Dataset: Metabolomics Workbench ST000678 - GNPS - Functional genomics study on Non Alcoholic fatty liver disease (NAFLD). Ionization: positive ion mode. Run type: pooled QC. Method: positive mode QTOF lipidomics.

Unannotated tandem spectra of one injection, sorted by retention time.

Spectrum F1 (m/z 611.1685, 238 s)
355.071	100
371.112	74
371.098	46
341.020	33
611.165	31
356.077	18
207.033	12
223.071	11
149.043	10
147.064	10
223.060	9
73.050	7
363.165	4
250.974	3
241.077	3

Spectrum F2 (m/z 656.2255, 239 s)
656.224	100
639.311	10
371.097	5
445.117	5
355.063	4
639.334	3
555.253	3
266.154	2
177.132	2
547.109	1

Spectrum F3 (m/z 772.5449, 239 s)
772.545	100
754.540	54
184.073	17
755.585	7
755.613	6
414.262	2
133.088	2
667.540	1
413.252	1
631.477	1
221.134	1
613.470	1
613.501	1
177.111	1
367.265	1
755.552	1

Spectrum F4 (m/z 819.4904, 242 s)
429.229	100
413.265	18
184.072	2
636.473	2
801.575	1
801.600	1

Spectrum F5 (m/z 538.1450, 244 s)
281.049	100
223.062	72
538.143	58
521.116	42
207.032	34
297.080	19
299.063	16
415.032	12
503.121	11
165.092	6
265.018	5
431.060	5
429.373	4
431.081	4
480.259	4
521.321	3
485.415	3
386.300	3
221.090	2
326.981	2
521.081	2
503.090	2
521.148	2
417.044	2
413.253	2
147.074	2
225.036	2
282.044	2
73.050	2
260.132	2
529.370	1
190.997	1
401.004	1
341.031	1
223.085	1

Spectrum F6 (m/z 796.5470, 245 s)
796.541	100
778.537	50
184.072	12
737.466	1
414.266	1
613.477	1
737.493	1

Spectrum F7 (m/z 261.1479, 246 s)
98.976	100
140.001	38
99.978	32
160.038	23
158.996	23
201.065	21
141.005	20
201.098	17
159.999	16
201.022	14
159.031	13
149.024	10
226.183	7
220.028	7
244.129	6
215.166	6
226.142	4
226.157	4
220.054	4
219.127	4
200.997	4
201.035	4
200.026	4
162.132	4
244.191	3
202.100	3
159.042	3
101.010	2

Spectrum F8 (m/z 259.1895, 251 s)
158.011	100
98.975	31
129.060	15
199.040	12
158.077	11
242.139	7
157.097	5
123.044	5
175.135	4
173.135	4
242.186	3
200.126	3
200.088	3
133.100	3
99.980	2
259.193	2
218.030	2
218.067	2
200.071	2
181.017	1

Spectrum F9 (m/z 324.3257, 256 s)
324.327	100
279.158	15
149.022	13
205.087	7
289.171	2
223.110	2
263.994	1
201.122	1
86.098	1
113.060	1
307.181	1
279.111	1
57.071	1
307.257	1
282.183	1
279.089	1

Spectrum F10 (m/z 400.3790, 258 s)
400.380	100
383.355	64
351.320	33
333.320	30
88.113	20
382.313	10
325.311	9
221.193	8
383.317	6
351.335	6
351.352	6
98.094	5
116.107	4
97.097	4
81.071	4
149.132	3
193.200	1

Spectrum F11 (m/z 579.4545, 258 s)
579.459	100
301.141	76
562.490	20
561.486	9
544.479	6
543.478	4
526.467	2
450.367	1
405.364	1
419.401	1
406.361	1
544.511	1

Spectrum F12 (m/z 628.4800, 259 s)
628.477	100
177.091	21
371.098	16
355.066	11
297.089	4
350.342	4
445.125	4
223.060	3
266.993	3
611.432	3
281.045	2
593.160	2
569.369	2
611.173	2
611.407	2
341.013	2
445.108	2
415.247	2
415.224	2
611.484	2
309.173	2
575.449	2
429.080	1
207.037	1
133.066	1
429.071	1
593.490	1
238.160	1
439.387	1
88.110	1
147.059	1
557.457	1
475.402	1
453.364	1
237.104	1
400.985	1
